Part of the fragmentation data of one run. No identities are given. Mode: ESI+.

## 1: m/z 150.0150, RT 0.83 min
86.9849/5 | 95.0487/24 | 102.9739/18 | 105.0329/12 | 112.0802/10 | 127.0105/13 | 131.9970/19 | 150.0141/100

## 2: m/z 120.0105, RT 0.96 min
78.9853/9 | 96.9928/19 | 115.0061/11 | 120.0110/100

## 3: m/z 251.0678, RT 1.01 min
117.0552/10 | 146.0545/6 | 146.9931/9 | 151.8895/7 | 164.9616/8 | 186.9173/6 | 188.9777/6 | 191.0324/6 | 195.0647/5 | 202.0492/6 | 205.0363/9 | 206.9800/8 | 214.0385/12 | 216.9379/8 | 230.0916/6 | 232.9888/7 | 234.0519/8 | 234.9250/6 | 234.9539/33 | 237.9771/7 | 247.9408/7 | 251.0703/100

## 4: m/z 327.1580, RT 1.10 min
100.9990/12 | 121.0263/17 | 144.9585/9 | 158.0246/8 | 158.0916/8 | 185.0551/11 | 190.9884/8 | 209.0592/9 | 217.0625/10 | 238.0618/7 | 239.0714/51 | 240.0761/12 | 255.0608/13 | 256.0711/8 | 259.0994/18 | 270.9548/7 | 271.0965/19 | 271.1754/8 | 282.9319/10 | 285.1153/17 | 316.8968/9 | 327.1624/100

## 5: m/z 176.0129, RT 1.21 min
86.0594/36 | 125.0013/38 | 142.9852/38 | 148.0475/34 | 148.9758/36 | 150.0055/29 | 156.9619/25 | 157.9677/25 | 157.9998/100 | 158.0351/54 | 158.9558/41 | 159.1041/21 | 161.0401/50 | 170.0400/48

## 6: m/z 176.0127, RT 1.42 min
115.0387/22 | 119.0936/10 | 125.0041/10 | 133.0658/10 | 134.0337/7 | 144.9781/15 | 145.0280/100 | 147.0422/9 | 149.0268/6 | 156.9602/23 | 170.0417/16

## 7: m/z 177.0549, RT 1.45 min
106.9912/11 | 117.0310/23 | 124.9894/14 | 136.0995/8 | 145.0028/8 | 145.0310/40 | 146.0303/7 | 149.0256/8 | 149.0562/10 | 150.0091/25 | 154.0586/13 | 158.9675/10 | 174.0071/11 | 175.0273/9 | 177.0577/100

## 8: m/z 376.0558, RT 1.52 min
119.0468/9 | 120.0131/4 | 134.9918/3 | 147.0427/100 | 148.0483/21 | 159.0315/3 | 169.0253/9 | 182.1146/3 | 185.9935/4 | 201.1048/3 | 215.0159/6 | 233.0288/24 | 257.0331/5 | 258.0391/3 | 271.0533/4 | 282.1170/3 | 339.0637/3 | 356.0899/4 | 356.6955/4 | 360.2519/4 | 374.0889/9 | 374.1355/4

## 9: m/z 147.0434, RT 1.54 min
78.9957/4 | 91.0574/8 | 114.9674/4 | 119.0492/33 | 122.0164/4 | 130.0103/11 | 142.0144/7 | 144.9529/7 | 147.0418/100

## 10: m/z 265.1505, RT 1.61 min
117.0326/8 | 145.0280/28 | 146.0310/2 | 149.0577/6 | 177.0545/100 | 178.0585/7 | 245.1055/3 | 248.1275/4 | 265.1543/43

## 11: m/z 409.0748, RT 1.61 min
85.0277/8 | 136.0622/17 | 145.0452/10 | 146.0261/7 | 147.0444/32 | 162.0389/6 | 177.0528/32 | 178.0596/9 | 199.0364/7 | 233.0272/28 | 235.0247/7 | 259.2892/8 | 271.0522/8 | 281.0939/8 | 303.0447/8 | 320.9522/6 | 347.1132/7 | 367.0214/11 | 385.0532/9 | 406.6525/9 | 407.0932/10 | 409.0724/100

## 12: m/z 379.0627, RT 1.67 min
85.0287/6 | 127.0377/10 | 147.0435/9 | 169.0239/9 | 170.0286/9 | 174.9900/7 | 177.0567/5 | 183.0633/5 | 207.0630/6 | 214.9911/5 | 227.0297/6 | 233.0266/50 | 233.0686/6 | 257.0436/5 | 260.1231/5 | 265.0865/10 | 269.0882/5 | 313.1482/5 | 361.1281/8 | 377.0902/6 | 377.1754/6 | 379.0672/100

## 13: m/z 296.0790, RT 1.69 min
85.0300/3 | 112.9904/4 | 128.9867/6 | 130.9991/5 | 143.0011/4 | 156.0253/5 | 158.9962/5 | 163.0380/100 | 164.0413/6 | 189.0033/4 | 193.0072/3 | 201.0060/3 | 218.9985/5 | 219.0175/8 | 237.0216/7 | 255.0509/4 | 264.0589/16 | 273.0619/76 | 274.0619/4 | 282.0691/7 | 285.0750/5 | 291.0424/11

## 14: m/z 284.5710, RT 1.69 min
109.0471/5 | 110.9709/11 | 124.9863/6 | 145.0362/7 | 147.0463/8 | 156.0272/5 | 162.9872/7 | 163.0380/100 | 164.0425/21 | 164.9865/6 | 166.9946/7 | 198.0561/5 | 205.0504/6 | 219.0110/6 | 234.9498/9 | 234.9913/6 | 237.0310/12 | 255.0516/8 | 264.0581/8 | 265.2514/7 | 273.0601/61 | 282.1227/6

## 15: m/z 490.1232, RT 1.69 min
85.0280/6 | 129.0542/5 | 147.0644/3 | 163.0382/100 | 164.0393/7 | 179.0324/16 | 180.0371/3 | 193.0520/4 | 255.0532/3 | 264.0618/3 | 272.0448/3 | 273.0694/4 | 291.0408/2 | 305.0331/3 | 325.0900/47 | 326.0978/9 | 331.0983/5 | 341.0848/4 | 435.1286/5 | 471.1469/6 | 472.1542/2 | 490.1230/54

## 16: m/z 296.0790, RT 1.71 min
93.0872/8 | 105.0129/10 | 105.0323/50 | 106.0402/16 | 120.0295/12 | 124.0121/7 | 126.0190/7 | 146.9984/8 | 156.0243/7 | 158.9985/9 | 163.0393/100 | 170.0195/8 | 203.0299/9 | 205.0530/10 | 219.0201/15 | 237.0304/8 | 264.0564/33 | 273.0352/14 | 273.0620/50 | 285.0676/10 | 288.0963/9 | 291.0458/7

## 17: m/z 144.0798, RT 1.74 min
120.0270/9 | 122.0197/17 | 133.9790/7 | 144.0790/100

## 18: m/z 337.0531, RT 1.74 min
91.0558/11 | 109.0295/11 | 154.9058/9 | 159.1254/11 | 167.1060/9 | 169.0872/12 | 188.0536/10 | 199.0282/12 | 203.0285/13 | 207.0663/20 | 212.0700/9 | 230.0768/10 | 243.0984/9 | 270.0672/9 | 277.9126/11 | 287.1166/9 | 290.9220/9 | 294.9104/14 | 306.0640/10 | 315.0924/13 | 335.1092/18 | 337.0572/100

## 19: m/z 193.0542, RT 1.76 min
131.0461/14 | 133.0210/42 | 135.0408/49 | 142.0144/21 | 150.0258/19 | 161.0330/100 | 170.9653/13 | 173.0416/18 | 178.0256/63 | 179.0409/26

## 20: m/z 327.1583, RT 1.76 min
97.0324/11 | 129.1025/7 | 161.0802/7 | 177.0560/7 | 186.0025/8 | 205.0268/9 | 209.0417/11 | 213.0536/10 | 239.0703/22 | 241.0439/9 | 242.0560/9 | 249.0765/8 | 255.0632/13 | 262.0394/8 | 271.0927/23 | 273.1204/7 | 279.0664/8 | 280.1511/10 | 285.1069/18 | 308.0963/9 | 322.0308/9 | 327.1574/100

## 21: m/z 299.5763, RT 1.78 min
75.0585/8 | 85.0260/8 | 109.0299/8 | 110.9713/10 | 127.0427/7 | 129.0554/8 | 137.0585/7 | 149.0158/6 | 172.0036/6 | 193.0491/87 | 215.0355/9 | 219.0179/15 | 222.0844/7 | 226.0224/6 | 227.1681/6 | 237.0250/16 | 270.0552/8 | 279.0221/6 | 279.0615/100 | 280.0701/7 | 288.0707/21 | 291.0751/5

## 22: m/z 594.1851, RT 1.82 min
119.0495/3 | 175.0377/18 | 176.0440/4 | 180.1026/2 | 193.0649/2 | 207.0642/100 | 208.0701/10 | 225.0733/5 | 337.1209/5 | 338.1093/3 | 351.1105/9 | 364.1372/6 | 369.1190/19 | 370.1188/4 | 591.1984/2 | 594.1871/17

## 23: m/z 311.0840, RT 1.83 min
85.0281/17 | 91.0559/10 | 133.0289/9 | 140.9837/9 | 148.0765/10 | 161.0128/10 | 193.0463/22 | 207.0735/11 | 224.0087/10 | 233.9848/10 | 247.0663/10 | 252.9091/11 | 254.9982/10 | 263.0738/9 | 270.0069/11 | 279.0627/100 | 280.0583/10 | 281.0622/10 | 287.0576/11 | 290.0651/18 | 292.0594/10 | 297.0747/15

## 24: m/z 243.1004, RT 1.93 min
121.0263/9 | 123.1010/9 | 123.1193/11 | 148.0477/8 | 155.0921/9 | 159.0512/14 | 173.0960/8 | 175.0392/18 | 187.0411/19 | 189.0538/29 | 190.0629/11 | 190.9205/8 | 201.0507/15 | 205.0427/11 | 211.0801/13 | 213.0530/9 | 221.0107/9 | 221.0603/8 | 226.7362/15 | 230.0677/13 | 241.0729/8 | 243.0980/100

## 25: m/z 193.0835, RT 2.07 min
105.0340/8 | 105.0670/8 | 142.0432/17 | 142.9790/8 | 147.0800/8 | 147.1111/10 | 158.0853/5 | 160.0184/11 | 161.0425/27 | 175.0414/10 | 176.0234/11 | 179.0456/21 | 186.9373/6 | 189.0498/12 | 193.0807/100

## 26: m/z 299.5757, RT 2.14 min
105.0373/11 | 116.9838/12 | 145.8958/9 | 150.0305/8 | 171.0287/8 | 193.0497/100 | 194.0509/8 | 195.0557/13 | 203.0158/11 | 205.0281/8 | 219.0159/15 | 231.1033/22 | 236.9935/8 | 237.0288/15 | 279.0305/13 | 279.0553/9 | 288.0669/50 | 289.0665/8 | 290.1257/10 | 291.0360/14 | 291.9771/9 | 297.0726/14

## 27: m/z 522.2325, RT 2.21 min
121.0279/58 | 121.0650/30 | 135.1158/14 | 138.0916/14 | 149.0938/13 | 161.1263/11 | 174.1477/11 | 191.1442/25 | 193.0518/10 | 207.1368/17 | 209.1555/36 | 219.1663/9 | 223.0956/100 | 225.1547/14 | 237.1781/14 | 253.1524/9 | 295.1902/11 | 367.1405/13 | 499.0201/10 | 507.4986/9 | 520.2108/14 | 522.2336/80

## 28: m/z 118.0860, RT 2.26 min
96.9934/8 | 99.0454/8 | 118.0844/100

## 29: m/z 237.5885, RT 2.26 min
127.0316/31 | 147.0421/2 | 175.0393/19 | 186.1076/22 | 187.0405/10 | 187.1053/4 | 203.0699/100 | 204.0728/13 | 230.0956/45 | 231.0991/6 | 232.0954/5

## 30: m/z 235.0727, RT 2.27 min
76.9728/2 | 85.0283/4 | 127.0316/18 | 129.0076/3 | 129.0539/4 | 143.0043/2 | 147.0398/3 | 159.0433/2 | 171.0480/8 | 175.0388/15 | 186.1071/17 | 187.0403/4 | 203.0698/100 | 204.0764/3 | 230.0947/39 | 235.0735/9

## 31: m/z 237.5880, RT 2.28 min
100.0224/4 | 127.0316/45 | 128.0483/2 | 131.0490/2 | 143.0851/3 | 147.0433/3 | 175.0387/20 | 186.1052/30 | 187.0387/11 | 187.1040/5 | 198.0338/2 | 203.0694/100 | 204.0736/11 | 211.0777/3 | 230.0963/57 | 231.0986/8 | 232.0975/4 | 236.0845/4

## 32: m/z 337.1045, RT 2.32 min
81.0695/9 | 114.9680/9 | 119.0839/9 | 159.0350/9 | 159.1013/9 | 177.0533/10 | 189.0970/9 | 193.0416/10 | 209.0862/16 | 213.0793/12 | 229.0816/15 | 242.0978/10 | 304.1170/11 | 304.8857/9 | 312.9296/12 | 319.0519/14 | 319.1723/12 | 320.3961/8 | 324.0294/9 | 330.9489/9 | 335.0798/16 | 337.1080/100

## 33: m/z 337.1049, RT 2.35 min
95.0519/5 | 158.0688/5 | 159.0386/5 | 175.0371/7 | 177.1391/5 | 183.1153/5 | 185.0124/5 | 196.1237/7 | 201.0796/5 | 212.0406/5 | 212.0754/6 | 229.0854/17 | 230.0904/7 | 246.1057/5 | 256.0380/5 | 266.1427/5 | 276.1213/6 | 294.1037/8 | 298.1721/5 | 315.1006/5 | 324.0918/5 | 337.1035/100

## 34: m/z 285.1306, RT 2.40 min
133.1044/8 | 162.1262/9 | 168.0141/9 | 185.0507/8 | 186.0511/8 | 187.0630/15 | 188.0706/7 | 201.0100/7 | 214.0627/14 | 229.0723/12 | 235.9438/8 | 241.0700/10 | 242.0407/8 | 243.0568/28 | 244.0145/7 | 245.0503/10 | 252.0795/8 | 256.0597/15 | 268.0602/8 | 271.0595/13 | 276.9190/7 | 285.1290/100

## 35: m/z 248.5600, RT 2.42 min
98.9732/16 | 124.9903/10 | 143.0016/23 | 145.0414/11 | 151.0385/100 | 152.0421/19 | 155.0764/13 | 161.0110/18 | 177.0379/10 | 179.0222/16 | 185.0113/12 | 196.0723/17 | 198.0894/9 | 203.0234/61 | 204.0388/11 | 213.0560/14 | 221.0054/9 | 221.0285/10 | 236.0496/17 | 237.0518/13 | 239.0463/10 | 246.0605/69

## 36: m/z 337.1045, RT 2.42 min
152.1020/10 | 160.0379/9 | 161.0937/9 | 182.0502/11 | 189.9917/10 | 201.0066/10 | 203.0708/16 | 219.1669/9 | 240.0309/10 | 256.0589/15 | 267.1567/13 | 268.0667/9 | 271.0977/14 | 272.2307/10 | 277.0585/9 | 284.0732/12 | 290.0647/11 | 294.1411/10 | 294.9237/26 | 303.0796/10 | 307.0799/15 | 337.1027/100

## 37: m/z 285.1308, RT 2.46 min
85.0278/3 | 163.1532/4 | 167.0847/3 | 175.0392/4 | 191.1470/4 | 214.0516/4 | 215.0641/5 | 220.0503/11 | 229.0302/3 | 234.9584/6 | 235.0305/4 | 236.0878/3 | 250.0978/4 | 252.0540/4 | 257.0763/3 | 258.9495/4 | 262.9523/5 | 263.0495/3 | 268.0500/5 | 270.1512/5 | 279.0942/4 | 285.1299/100

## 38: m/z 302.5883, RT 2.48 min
97.0259/50 | 105.0329/53 | 110.9728/27 | 158.9994/31 | 167.0260/24 | 177.1313/26 | 194.9951/24 | 200.0533/27 | 201.0172/23 | 224.1082/100 | 225.1131/24 | 237.0309/82 | 259.0985/36 | 261.0367/36 | 263.0862/27 | 279.0383/39 | 280.0674/34 | 284.0705/26 | 285.0776/27 | 289.0578/30 | 293.0804/23 | 298.0775/54

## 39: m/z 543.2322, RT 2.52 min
145.0263/14 | 160.0786/22 | 175.0384/22 | 190.1150/17 | 201.1637/20 | 203.0667/14 | 207.0625/23 | 219.1762/16 | 280.1227/15 | 285.1274/42 | 367.0768/16 | 427.1306/14 | 435.1103/16 | 468.7659/19 | 482.1056/17 | 498.4948/46 | 498.9925/15 | 507.5095/41 | 519.0019/14 | 540.1840/15 | 541.2145/53 | 543.2350/100

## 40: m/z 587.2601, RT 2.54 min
147.0473/12 | 160.0751/20 | 173.0591/15 | 175.0361/16 | 192.0621/9 | 203.0699/12 | 207.0631/13 | 219.0612/16 | 233.0849/11 | 240.9975/9 | 245.0796/19 | 248.1280/9 | 280.0856/10 | 324.1151/14 | 325.1305/13 | 366.1280/28 | 367.1381/13 | 374.1287/11 | 567.7145/14 | 584.2256/9 | 584.2859/11 | 587.2593/100

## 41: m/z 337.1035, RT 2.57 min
81.0346/6 | 149.0450/6 | 153.0724/9 | 156.0468/6 | 160.0667/6 | 173.0560/9 | 175.0347/6 | 177.0576/11 | 178.9936/8 | 181.0453/9 | 201.0094/9 | 234.9909/6 | 262.0349/6 | 275.0798/6 | 280.8753/6 | 282.0294/11 | 293.8068/10 | 306.1150/7 | 310.9134/6 | 315.0525/7 | 318.6742/6 | 337.1039/100

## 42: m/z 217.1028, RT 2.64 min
79.0540/4 | 93.0701/4 | 114.0525/4 | 121.0269/5 | 121.0648/100 | 127.1171/6 | 132.0448/3 | 133.0397/3 | 134.0602/59 | 135.0621/7 | 137.0920/4 | 138.0917/4 | 158.0079/3 | 161.0411/3 | 170.0483/4 | 183.7902/5 | 184.0475/4 | 186.0673/4 | 193.0619/6 | 194.9455/4 | 207.0632/3 | 215.0267/3

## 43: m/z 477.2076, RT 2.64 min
85.0280/7 | 115.0383/12 | 127.0358/8 | 133.0511/13 | 137.1103/5 | 145.0468/4 | 163.0611/6 | 165.1030/47 | 166.1023/5 | 183.0572/4 | 183.1124/100 | 184.1146/11 | 191.0623/4 | 209.1550/4 | 210.1464/5 | 211.1698/4 | 251.0663/7 | 269.0764/5 | 345.1621/28 | 346.1665/5 | 392.1314/5 | 477.2074/24

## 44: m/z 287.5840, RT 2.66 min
105.0331/53 | 110.9721/19 | 113.0565/20 | 117.0669/21 | 135.0765/27 | 159.0006/19 | 160.0413/24 | 165.0446/21 | 175.0432/23 | 177.0083/49 | 177.0654/23 | 182.9953/37 | 201.0099/21 | 202.0890/22 | 203.0224/20 | 219.0206/72 | 220.0619/21 | 224.1058/100 | 229.0863/68 | 249.0264/56 | 275.0699/34 | 280.0668/59

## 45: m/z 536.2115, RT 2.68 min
105.0318/15 | 134.0517/8 | 147.0475/6 | 167.0671/5 | 177.0527/10 | 192.0693/13 | 207.0672/8 | 223.0579/7 | 224.0703/7 | 224.1057/100 | 225.1102/12 | 227.0729/5 | 231.7906/5 | 242.1186/53 | 243.1157/9 | 245.0817/13 | 319.0346/5 | 404.1693/5 | 412.5071/5 | 421.0949/5 | 517.1680/11 | 533.1735/10

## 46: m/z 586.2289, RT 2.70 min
147.0430/2 | 174.0895/8 | 175.0381/21 | 200.1077/7 | 207.0652/32 | 208.0674/3 | 218.1176/32 | 219.1228/7 | 228.1021/3 | 329.0481/2 | 336.1420/5 | 380.1697/100 | 381.1745/17 | 382.1844/3 | 586.2280/96

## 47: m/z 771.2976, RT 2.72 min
105.0350/5 | 121.0640/13 | 138.0945/5 | 165.0856/3 | 195.0185/3 | 207.0672/5 | 224.1066/44 | 225.1061/8 | 234.1116/3 | 244.0727/3 | 245.0809/4 | 447.1343/3 | 476.1462/6 | 494.1658/4 | 512.1063/4 | 512.1743/10 | 513.1808/4 | 530.1882/33 | 531.1518/3 | 531.1883/8 | 548.2021/5 | 771.2939/100

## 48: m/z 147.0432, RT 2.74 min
84.9608/6 | 93.0711/12 | 119.0373/11 | 130.0066/15 | 142.9871/8 | 147.0453/100

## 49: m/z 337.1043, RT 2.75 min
116.0709/11 | 204.2249/8 | 206.9981/5 | 219.0271/5 | 233.0491/5 | 242.9350/6 | 263.0642/5 | 271.1047/5 | 278.8971/4 | 289.0791/5 | 291.0786/5 | 294.9151/5 | 301.0779/6 | 308.3858/5 | 314.2449/4 | 317.0865/4 | 317.1612/8 | 322.7643/4 | 330.0068/6 | 330.1245/5 | 333.1062/4 | 337.1042/100

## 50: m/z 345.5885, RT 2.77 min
105.0322/100 | 116.0695/10 | 125.0568/11 | 147.0843/14 | 177.0116/18 | 191.0377/11 | 201.0111/15 | 201.1813/10 | 207.0706/17 | 219.0186/12 | 220.0203/11 | 224.1074/44 | 225.1084/16 | 237.0278/24 | 237.1673/10 | 255.0450/13 | 261.0321/12 | 279.0416/77 | 281.0431/14 | 321.0522/18 | 323.1057/15 | 344.0411/10

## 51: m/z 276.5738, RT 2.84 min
119.0484/14 | 124.9901/12 | 143.0007/16 | 147.0438/25 | 158.9944/6 | 161.0130/8 | 175.0388/53 | 177.0083/5 | 179.0231/14 | 185.0133/10 | 203.0213/24 | 207.0141/7 | 207.0649/100 | 208.0664/12 | 213.0401/9 | 221.0327/19 | 222.0473/34 | 231.0518/12 | 245.0312/9 | 256.0605/54 | 263.0443/12 | 265.0635/27

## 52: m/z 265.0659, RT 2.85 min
98.9777/17 | 119.0486/20 | 141.0252/10 | 142.9975/16 | 147.0454/32 | 161.0103/16 | 175.0423/36 | 177.0513/12 | 179.0237/11 | 185.0112/13 | 197.0326/14 | 203.0203/41 | 207.0329/15 | 207.0656/100 | 213.0183/23 | 213.0415/12 | 221.0406/12 | 222.0415/16 | 231.0503/17 | 237.0258/11 | 256.0486/10 | 263.0506/10

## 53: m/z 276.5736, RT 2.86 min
119.0476/11 | 124.9907/20 | 143.0029/14 | 147.0439/34 | 158.9960/7 | 161.0121/22 | 175.0392/57 | 176.0416/9 | 179.0208/21 | 179.0692/10 | 185.0104/15 | 203.0219/46 | 203.0687/7 | 207.0652/100 | 208.0700/14 | 221.0340/23 | 222.0454/45 | 231.0531/13 | 245.0357/16 | 256.0594/62 | 263.0432/17 | 265.0689/40

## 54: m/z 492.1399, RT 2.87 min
119.0479/4 | 147.0453/7 | 148.0466/2 | 175.0387/22 | 177.0515/2 | 207.0653/100 | 208.0686/12 | 209.0699/2 | 349.0851/3 | 351.1084/5 | 369.1194/20 | 370.1274/3 | 391.0916/3 | 409.1110/31 | 410.1134/3 | 440.1155/4 | 449.1259/3 | 492.1385/5

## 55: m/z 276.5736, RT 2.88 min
116.9856/12 | 124.9912/18 | 143.0023/47 | 148.0554/13 | 161.0098/22 | 175.0387/56 | 179.0224/47 | 185.0124/27 | 192.0322/18 | 203.0217/60 | 204.0274/15 | 207.0667/100 | 208.0692/16 | 213.0441/24 | 221.0329/15 | 222.0478/27 | 230.0882/21 | 234.9504/59 | 235.0559/13 | 252.9605/18 | 256.0639/33 | 265.0652/51

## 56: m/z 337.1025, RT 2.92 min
105.0147/5 | 173.1362/6 | 175.0382/26 | 193.0437/6 | 231.0186/6 | 247.0175/6 | 250.0289/6 | 279.0781/7 | 279.1436/8 | 293.0544/7 | 295.1324/12 | 297.1229/7 | 300.9955/6 | 303.0015/11 | 304.0602/6 | 304.1352/6 | 308.0576/6 | 308.1375/6 | 321.1025/7 | 335.0749/6 | 335.1728/6 | 337.1036/100

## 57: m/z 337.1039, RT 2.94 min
130.0507/6 | 132.9947/6 | 145.0251/6 | 147.0495/11 | 157.9684/8 | 177.0484/6 | 187.0155/7 | 194.0450/6 | 200.0701/6 | 206.0759/6 | 213.0418/14 | 225.0934/6 | 235.0592/6 | 251.9763/10 | 276.0664/9 | 278.0495/6 | 293.1290/6 | 294.8813/6 | 295.1360/9 | 324.0724/6 | 328.1548/7 | 337.1046/100

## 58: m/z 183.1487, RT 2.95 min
85.0688/13 | 97.0662/9 | 107.0028/6 | 113.9586/6 | 125.0845/7 | 127.0379/6 | 141.9613/11 | 156.1390/100 | 157.1431/7 | 158.9715/7 | 159.9690/17 | 161.0351/20 | 163.9608/11 | 170.0411/18 | 176.9858/6 | 177.9566/4 | 177.9785/7 | 183.1462/57

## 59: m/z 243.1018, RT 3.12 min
105.0334/10 | 119.0515/8 | 120.0815/48 | 121.0836/13 | 131.0485/42 | 132.0488/6 | 140.9861/6 | 153.0571/5 | 158.0770/6 | 160.0505/7 | 171.0249/7 | 173.0607/5 | 177.0459/6 | 189.0552/77 | 197.0831/6 | 203.0713/6 | 212.0546/10 | 219.0422/8 | 224.0858/10 | 229.0927/7 | 241.0348/6 | 243.1018/100

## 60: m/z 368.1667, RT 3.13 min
121.1027/13 | 133.1007/18 | 175.0363/19 | 186.0989/13 | 195.0969/12 | 200.0978/12 | 207.0647/41 | 237.0283/24 | 255.0126/14 | 255.0456/17 | 259.0389/12 | 303.0720/24 | 334.1000/13 | 337.0946/13 | 349.1031/12 | 350.1583/100 | 351.0513/16 | 351.1503/15 | 359.1624/54 | 359.6590/29 | 366.1372/16 | 368.1666/41

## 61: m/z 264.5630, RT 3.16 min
95.0873/10 | 98.9770/10 | 105.0340/100 | 130.9994/12 | 142.9628/9 | 149.0128/10 | 158.9967/21 | 170.9609/10 | 177.0075/16 | 177.1254/11 | 178.9906/14 | 186.1085/11 | 191.0281/36 | 202.9826/14 | 219.0227/14 | 220.9917/28 | 221.0166/9 | 221.0681/9 | 224.1070/41 | 225.1092/20 | 244.9987/27 | 263.0053/17

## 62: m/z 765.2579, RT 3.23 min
421.2021/8 | 439.2173/12 | 453.1818/4 | 457.2270/6 | 465.2018/5 | 483.2052/12 | 493.1642/5 | 501.2142/10 | 511.1760/7 | 581.1735/8 | 589.2109/9 | 599.1842/7 | 676.2548/7 | 701.2131/100 | 702.2203/28 | 703.2197/13 | 704.2210/5 | 719.2212/8 | 724.2329/5 | 761.2728/8 | 762.2882/11 | 763.3009/6

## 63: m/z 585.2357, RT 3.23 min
121.0650/26 | 159.1086/26 | 191.1065/25 | 203.1141/26 | 207.0603/21 | 223.1087/19 | 339.2229/21 | 345.2146/29 | 346.2318/20 | 381.2457/32 | 399.2558/23 | 409.2371/27 | 418.2644/27 | 427.2463/100 | 442.2645/20 | 445.2520/70 | 446.2646/73 | 463.2746/57 | 505.2849/94 | 525.2018/21 | 543.2154/37 | 585.2402/44

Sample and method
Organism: Citrus sinensis
Acquired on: maXis 4G
Preparation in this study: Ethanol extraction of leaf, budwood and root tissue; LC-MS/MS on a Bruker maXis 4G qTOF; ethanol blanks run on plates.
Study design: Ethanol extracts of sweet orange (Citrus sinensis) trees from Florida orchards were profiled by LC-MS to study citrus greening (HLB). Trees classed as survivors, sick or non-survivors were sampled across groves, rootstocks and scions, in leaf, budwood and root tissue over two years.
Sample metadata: genotype: rootstock Swingle; extract: ethanol; material: Roots; setting: orchard grove; health: Sick; strain: Hamlin scion; disease rating: 5
Project: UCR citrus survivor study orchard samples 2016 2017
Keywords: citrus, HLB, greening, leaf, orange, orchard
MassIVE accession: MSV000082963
